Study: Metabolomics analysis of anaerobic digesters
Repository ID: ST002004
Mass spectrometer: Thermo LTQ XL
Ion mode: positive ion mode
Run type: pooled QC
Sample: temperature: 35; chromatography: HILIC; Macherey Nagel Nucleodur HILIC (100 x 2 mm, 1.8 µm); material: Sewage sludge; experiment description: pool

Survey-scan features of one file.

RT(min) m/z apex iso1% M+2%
18.34 158.985 1.8e4 - -
18.34 202.027 1.1e4 - -
18.36 193.142 9.0e3 - -
18.37 181.028 3.8e5 - -
18.37 140.001 3.5e5 - -
18.37 105.042 2.2e4 - -
18.37 124.095 1.3e4 - -
18.37 164.121 1.1e4 - -
18.37 164.094 8.3e3 - -
18.37 114.892 8.1e3 - -
18.37 202.018 7.9e3 - -
18.39 163.968 4.7e4 - -
18.40 306.263 9.3e3 - -
18.42 81.987 3.7e4 - -
18.43 464.306 1.0e4 - -
18.45 164.107 7.0e4 - -
18.45 114.091 1.4e4 - -
18.45 109.075 7.7e3 - -
18.46 98.975 1.7e4 - -
18.46 326.067 1.2e4 - -
18.46 164.140 1.1e4 - -
18.48 181.028 3.3e5 - -
18.48 200.026 2.6e4 - -
18.48 200.018 1.6e4 - -
18.48 146.094 1.3e4 - -
18.48 104.107 1.1e4 - -
18.49 136.940 9.4e4 - -
18.49 101.071 6.8e4 - -
18.49 192.141 5.0e4 - -
18.49 164.119 1.4e4 - -
18.49 546.398 1.1e4 - -
18.49 166.115 8.9e3 - -
18.49 309.099 7.8e3 - -
18.51 88.075 8.3e4 - -
18.51 241.528 8.9e3 - -
18.52 81.987 4.3e4 - -
18.54 200.019 1.7e4 - -
18.54 184.045 8.2e3 - -
18.57 165.109 2.2e5 - -
18.57 242.087 1.3e4 - -
